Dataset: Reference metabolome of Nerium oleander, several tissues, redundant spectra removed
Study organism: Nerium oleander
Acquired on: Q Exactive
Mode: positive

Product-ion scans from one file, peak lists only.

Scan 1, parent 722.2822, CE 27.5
167.0698 999
211.0959 114
137.0594 105
181.0852 87
223.0416 57
151.0749 52
149.0593 46
121.0646 45

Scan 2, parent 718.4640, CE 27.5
184.0727 999
86.0967 480
124.9995 358
718.4568 87
60.0814 86
195.0019 50
81.0702 44

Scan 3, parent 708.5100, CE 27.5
327.0774 999
439.2019 991
495.2651 770
663.4496 743
57.0706 519
607.3884 483
383.1399 468
551.3241 191
92.0927 81
251.0472 57
208.7941 44
278.3176 40
626.9397 40

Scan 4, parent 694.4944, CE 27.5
327.0767 999
439.2025 803
663.4506 743
495.2644 673
607.3895 613
57.0706 541
383.1394 479
551.3225 143
251.0461 109
92.0866 66
147.1158 47
383.0921 42

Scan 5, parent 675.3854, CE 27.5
675.3856 999
95.0856 44
67.0549 34
81.0702 27
390.3265 26
608.5393 25
149.0230 24
251.2321 24
91.0545 23
105.0696 23
307.0276 22
59.0499 19
103.9060 19

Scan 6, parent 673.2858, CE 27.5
317.1487 999
204.0651 444
172.0388 355
242.1040 182
256.1197 146
257.1275 142
243.1120 99
241.0962 98
284.1147 97
122.0599 72
325.1176 72
641.2595 72
144.0441 70
190.0495 62
285.1233 57
289.1536 57
225.1015 53
124.0755 49

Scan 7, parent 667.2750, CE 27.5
635.2466 999
517.2205 851
549.2487 606
667.2687 566
479.2066 440
593.2358 145
435.2155 134
391.1891 132
575.2244 124
607.2452 119
451.2094 109
407.2206 62
608.2581 58
377.1752 57
405.2082 51
505.1845 50
465.2268 48
515.2067 47

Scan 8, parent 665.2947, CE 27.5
665.2953 999
459.2197 79
561.2457 73
443.1857 42
458.2065 36
475.2098 36
621.2734 33
605.2698 32
545.2542 31
109.1012 25
445.2010 25
430.1802 24
197.7821 23
486.2040 22
184.0738 21
297.8647 19

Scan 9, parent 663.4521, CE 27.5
327.0768 999
439.2017 684
383.1391 611
57.0706 606
495.2637 516
607.3887 483
551.3261 454
251.0460 157
663.4493 143
147.1166 96
91.0543 66
233.0351 49
153.0692 40

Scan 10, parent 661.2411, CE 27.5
180.0625 999
342.1145 606

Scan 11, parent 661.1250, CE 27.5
214.9621 999
479.0453 973
172.9516 970
190.9621 584
154.9411 362
316.9931 347
232.9726 330
244.9724 225
196.9515 152
298.9831 100
136.9304 98
226.9622 89
335.0027 89
274.9828 82
256.9719 81
98.9753 72
201.0067 57
261.0269 52

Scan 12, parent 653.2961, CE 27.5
653.2946 999
566.2876 670
479.2446 529
551.2646 317
501.2282 112
507.2758 109
405.2058 97
621.2811 82
333.9775 68
478.2339 60
531.1968 59
185.1274 58
122.1649 52

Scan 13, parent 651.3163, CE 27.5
651.3157 999
606.2838 268
459.2156 123
460.2239 95
445.1966 83
546.2592 70
619.2908 61
444.1940 54
457.2042 52
417.2059 50
591.2594 50
559.2693 46
92.0937 31
430.1729 26
419.2209 25
531.2322 25
429.1669 22
473.2350 22

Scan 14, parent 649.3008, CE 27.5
649.3008 999
589.2791 253
92.0870 140
547.2673 119
165.9269 81
365.9407 79
405.9841 76
493.1742 76
240.0230 68
140.8238 65
84.9797 63

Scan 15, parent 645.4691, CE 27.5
645.4687 999
333.2020 49
57.0706 25
204.8349 25
331.8723 25
199.8064 23
60.0602 21
119.1325 21
70.9051 20

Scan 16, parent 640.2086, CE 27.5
136.0614 999
268.1031 163

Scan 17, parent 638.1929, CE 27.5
136.0614 999
268.1029 160

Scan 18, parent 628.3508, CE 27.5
605.3343 999
56.9655 321
116.9858 311
98.9755 264
134.9961 257
545.3133 246
587.3227 201
527.3028 155
561.3428 104
501.3250 80
623.3438 69
479.2811 68
543.3312 63
563.3230 58
509.2918 55
327.1464 54
628.3483 53
515.3000 52

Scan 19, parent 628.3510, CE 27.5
605.3346 999
116.9859 403
545.3130 352
134.9962 344
56.9655 317
98.9755 312
587.3217 195
527.3035 182
561.3447 126
497.2955 85
327.1473 84
479.2836 80
509.2958 78
563.3237 77
623.3399 69
628.3469 65
153.0070 55
501.3192 55

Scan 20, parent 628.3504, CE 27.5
605.3337 999
527.3022 714
563.3238 468
545.3133 282
56.9655 242
116.9859 191
98.9755 142
134.9957 129
587.3234 122
509.2909 121
623.3482 110
467.2829 91
628.3470 65
485.2904 63
147.0316 49
245.0683 48
503.2988 42

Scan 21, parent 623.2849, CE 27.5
623.2814 999
563.2596 104
533.2527 95
562.2542 82
535.2598 78
446.2068 70
605.2714 68
448.2192 67
447.2135 63
458.2104 63
433.1983 59
445.1961 40
419.2223 25
459.2176 25
534.2565 25
432.1888 24
405.2017 23
420.2268 23

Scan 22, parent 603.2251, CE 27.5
167.0698 999
603.2220 723
559.2343 567
168.0732 246
517.2257 137
211.0963 97
407.1143 91
161.0593 63
245.0626 56

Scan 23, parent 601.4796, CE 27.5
345.2386 999

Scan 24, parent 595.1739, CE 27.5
239.0431 999
403.1110 846
98.9755 838
116.9858 483
257.0534 273
161.0117 200
179.0223 198
149.0118 197
177.0064 158
143.0014 134
158.9958 134
134.9962 131
221.0322 128
197.0329 116
191.0220 111
173.0119 108
395.0887 106
413.0518 100

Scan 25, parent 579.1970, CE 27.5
387.1332 999
223.0655 440
157.0341 334
119.0188 267
175.0446 190
241.0759 184
145.0342 144
265.0759 108
205.0550 102
161.0288 87
279.0912 82
291.0912 70
101.0084 65
137.0290 61
239.0427 61
293.0704 60
143.0185 57
98.9754 54

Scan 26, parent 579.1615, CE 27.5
223.0655 999
387.1332 744
157.0341 689
119.0188 649
397.0806 480
175.0446 417
241.0760 414
291.0914 344
145.0343 298
205.0548 214
239.0433 200
161.0291 199
98.9755 191
379.0700 183
101.0084 162
143.0186 124
265.0761 124
137.0292 119

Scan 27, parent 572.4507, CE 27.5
95.0856 999
81.0698 934
353.8734 873
319.8281 862
401.0280 796
71.9983 768
67.0547 702
60.0124 627

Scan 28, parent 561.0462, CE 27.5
198.9848 999
216.9952 465
463.0678 306
301.0157 145
228.9952 91
240.9952 91
259.0052 79
174.9848 61
283.0055 61
180.9736 60
319.0260 50
245.0496 44

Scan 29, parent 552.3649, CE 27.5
511.3377 999
467.3479 159

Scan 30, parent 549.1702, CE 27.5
517.1431 999
342.1196 874
549.1694 838
313.1171 518
227.0807 408
257.1273 403
241.0963 355
225.1012 343
489.1486 304
226.0729 289
314.1245 289
268.1200 280
213.1016 275
137.0594 250
296.1144 250
255.1114 249
242.1039 241
267.1114 234

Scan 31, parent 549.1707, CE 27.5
549.1694 999
313.1170 671
257.1275 525
342.1200 448
517.1433 428
489.1483 361
225.1012 329
314.1246 307
267.1115 253
268.1194 253
255.1119 229
241.0963 212
227.0810 196
296.1143 183
242.1040 176
253.0962 170
295.1067 162
226.0736 154

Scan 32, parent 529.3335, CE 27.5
529.3326 999
367.2811 9

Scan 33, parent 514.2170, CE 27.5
373.1379 999
313.1172 583
267.1117 230
341.1119 169
239.1170 154
211.0862 121
225.1013 102
295.1064 102
253.0959 86
168.0644 76
108.0444 64
81.0337 46
146.0598 43

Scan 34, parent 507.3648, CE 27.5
507.3632 999
92.0945 140
109.9717 68
118.0185 68
332.7980 67
71.0859 66
138.9782 64

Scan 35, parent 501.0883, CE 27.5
319.0089 999
98.9754 425
116.9858 220
337.0196 183
239.0430 147
172.9517 113
149.0117 101
161.0117 97
134.9961 80
179.0221 73
223.0655 62
177.0066 61
143.0013 60
154.9412 58
158.9961 53
190.9621 51
173.0118 48
197.0325 46

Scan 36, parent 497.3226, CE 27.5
497.3226 999
119.0853 9
69.0702 6
105.0696 6
107.0857 6
133.1009 6
145.1009 6
81.0701 5
92.0931 5
109.1019 5
121.1011 5

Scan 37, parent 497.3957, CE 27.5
497.3946 999
89.0600 129
283.1739 43
57.0704 30
63.9343 24
184.9874 24

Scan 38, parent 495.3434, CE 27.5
495.3446 999
95.0856 34
107.0860 34
184.0734 32
93.0702 28
119.0856 26
67.0548 22
105.0703 21
173.1318 20
55.0548 19
133.1007 19
136.0487 19
81.0704 18
402.2699 18
278.9167 17
449.4572 17
145.1026 16
149.0230 15

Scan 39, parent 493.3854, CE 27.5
493.3838 999
425.1607 29
205.0018 28
150.0116 25
146.0628 24
118.8853 23
140.9174 23

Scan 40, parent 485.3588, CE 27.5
485.3585 999
210.2208 20
255.2366 19
183.0459 18
118.9882 17
117.0694 16

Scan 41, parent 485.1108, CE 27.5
303.0316 999
321.0420 665
198.9848 433
213.0003 409
174.9848 199
216.9954 135
156.9741 133
119.0188 118
157.0343 105
231.0109 67
285.0212 66
387.1337 56
223.0661 55
194.9897 50
175.0448 47
180.9740 41
224.9998 40

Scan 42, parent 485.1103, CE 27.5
303.0315 999
321.0420 690
198.9846 440
213.0002 370
174.9846 218
156.9743 135
216.9952 130
119.0188 122
157.0341 97
387.1326 74
231.0106 67
175.0445 57
285.0210 54
223.0656 50
145.0343 44
194.9900 43

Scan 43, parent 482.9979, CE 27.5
316.9868 999
274.9760 683
458.9978 574
116.9858 337
98.9754 330
298.9761 299
134.9961 287
292.9859 286
277.0076 236
440.9865 200
250.9763 169
256.9652 139
301.0096 117
416.9875 115
261.0291 110
232.9659 107
258.9974 104
56.9655 99

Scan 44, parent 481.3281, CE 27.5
481.3275 999
92.0932 15
81.0703 13
67.0550 10
95.0858 10
183.8638 7
103.8659 6
121.1003 6

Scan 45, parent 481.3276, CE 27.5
481.3272 999
109.1008 6
133.1014 6

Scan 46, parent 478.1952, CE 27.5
246.1481 999
237.1428 482
228.1377 289
55.0550 84
219.1323 54

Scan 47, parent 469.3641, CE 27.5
469.3653 999
89.0598 80
283.1732 65
213.0825 44
256.7205 39

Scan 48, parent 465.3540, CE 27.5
465.3535 999
92.0939 54
352.1961 32
428.4298 30
57.9259 25
128.8550 24
50.0075 20

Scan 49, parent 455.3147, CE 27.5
107.0856 999
119.0854 830
105.0700 713
455.3116 695
131.0853 640
93.0701 629
133.1009 585
95.0857 490
145.1008 468
91.0544 436
81.0702 420
383.2556 416
159.1163 400
121.1009 392
147.1164 363
173.1318 363
157.1006 358
171.1162 284

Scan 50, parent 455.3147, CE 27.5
107.0856 999
119.0853 798
105.0699 741
93.0701 712
455.3090 687
133.1009 623
145.1008 571
95.0856 483
131.0852 464
121.1010 434
383.2567 426
159.1163 425
81.0702 409
91.0544 378
147.1165 339
187.1476 310
157.1006 308
173.1316 285

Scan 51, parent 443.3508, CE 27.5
107.0856 999
119.0855 921
95.0857 733
121.1011 681
93.0701 642
133.1008 624
81.0703 562
105.0700 536
443.3450 519
69.0705 464
187.1474 460
109.1013 459
55.0550 429
145.1008 415
147.1168 404
159.1164 374
157.1007 348
425.3405 340

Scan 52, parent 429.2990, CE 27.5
107.0856 999
119.0856 998
95.0857 982
121.1010 929
93.0699 782
429.2950 762
133.1011 739
135.1165 693
105.0700 602
69.0705 567
81.0702 539
79.0545 400
109.1013 392
147.1165 370
67.0547 366
383.2926 365
159.1168 351
191.1791 349

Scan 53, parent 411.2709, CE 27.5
411.2702 999
95.0859 23
105.0698 19
119.0852 19
81.0701 17
121.1006 17
91.0543 14
175.1474 14
79.0547 12
93.0703 12
107.0857 12
67.0548 11
335.1133 11
387.1788 11
55.0550 10
135.1165 10
265.9317 10
56.9656 9

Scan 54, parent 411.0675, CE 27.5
411.0666 999
119.0187 44
72.0648 34
157.0333 33
159.0242 33
223.0661 28
73.0357 26
104.8862 25

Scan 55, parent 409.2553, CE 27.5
409.2545 999
95.0857 15
81.0704 14
119.0855 14
93.0701 13
183.1169 11
67.0546 10
105.0700 10
121.1010 10
145.1008 10
101.0598 9
107.0856 9
133.1011 9
237.1611 8
131.0847 7
187.1470 7
201.1292 7
63.0032 6

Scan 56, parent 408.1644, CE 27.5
91.0545 999

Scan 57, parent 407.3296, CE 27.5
145.1008 999
119.0854 896
407.3258 806
187.1476 805
107.0856 799
121.1011 663
95.0858 633
131.0855 603
105.0701 567
133.1009 537
201.1631 529
81.0703 517
93.0702 499
109.1014 491
159.1167 475
173.1321 438
135.1164 436
213.1639 375

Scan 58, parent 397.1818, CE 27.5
136.0614 999
268.1029 143

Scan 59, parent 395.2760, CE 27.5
395.2755 999
95.0491 17
93.0701 11
95.0856 11
239.0436 10
126.8997 9
213.0908 9
67.0548 8
81.0703 8
119.0858 8
174.9740 8
223.8703 8
79.0547 7
59.0912 6

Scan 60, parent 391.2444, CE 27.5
149.0230 999
391.2443 909
57.0706 102
71.0861 73
167.0330 71
121.0284 57

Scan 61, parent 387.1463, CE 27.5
205.0682 999
223.0655 372
119.0188 365
157.0341 339
175.0446 190
241.0759 162
145.0342 157
101.0084 147
161.0290 84
279.0916 75
265.0765 71
143.0187 70
163.0447 55
137.0290 50
133.0340 47

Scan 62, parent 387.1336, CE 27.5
205.0683 999
387.1336 724
119.0189 393
223.0657 385
157.0341 335
175.0448 220
145.0345 137
241.0762 136
101.0084 134
265.0765 109
161.0293 84
279.0916 83
143.0187 58
137.0288 52
133.0346 43

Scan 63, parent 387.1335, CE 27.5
205.0683 999
387.1334 923
119.0188 568
223.0655 468
157.0341 464
175.0445 259
145.0342 220
241.0760 205
101.0085 158
265.0765 129
279.0911 122
161.0292 121
143.0182 79
137.0292 78
133.0342 68
163.0444 48
181.0554 48

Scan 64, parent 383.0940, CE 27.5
383.0936 999
151.9458 13
105.2547 11
117.8167 10

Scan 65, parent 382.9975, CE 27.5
277.0071 999
116.9858 930
98.9754 862
134.9960 698
258.9965 388
153.0065 159
56.9655 110
234.9967 83
317.9883 76
316.9869 58
274.9759 54
359.9991 47
275.9775 42

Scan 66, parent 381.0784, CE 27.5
381.0780 999
75.6961 22
91.5638 22
312.5366 22
86.7684 21
172.6674 20
277.5721 20
69.9491 19
134.9370 17
69.7279 16
71.1941 16
71.5875 16
58.6772 15

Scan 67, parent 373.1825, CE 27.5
373.1821 999
211.1313 9
145.0287 8
163.0383 7
177.0542 7
69.0340 6
105.0690 6
133.1005 6
157.1626 5
164.0416 5

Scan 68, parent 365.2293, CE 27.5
365.2286 999
81.0701 24
67.0547 22
92.0871 21
93.0698 21
285.0995 21
56.9654 20
98.9754 20
95.0858 17
55.0548 15
61.0289 14
97.0017 13
91.0544 12
105.0698 12
79.0549 11
133.0999 11
273.0986 11
302.3148 11

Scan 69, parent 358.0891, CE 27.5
358.0886 999
196.0366 752
98.9758 53

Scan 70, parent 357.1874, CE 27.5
357.1869 999
81.0701 19
95.0859 7
107.0852 7
93.0698 5
107.0495 5
121.0649 5

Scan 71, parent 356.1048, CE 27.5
163.0384 999
164.0417 689
147.0437 452
135.0437 367
136.0471 224
145.0281 203
117.0334 182
89.0388 144
146.0314 143
119.0491 109
118.0367 99
90.0422 65
107.0492 45

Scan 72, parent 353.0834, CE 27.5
353.0836 999
213.0442 38
92.0875 29
59.9689 23

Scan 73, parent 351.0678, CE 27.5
351.0673 999
119.0186 132
223.0656 78
260.0833 76
85.0286 73
157.0336 72
98.9752 66
101.0085 51
69.0342 49
239.0440 47
145.0352 46
179.0550 45
129.0311 40
161.0113 40
175.0443 40
169.0435 39
238.0529 35
259.3074 33

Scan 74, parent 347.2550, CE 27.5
347.2546 999
56.9656 19
105.0696 8
98.9274 6
179.1424 6
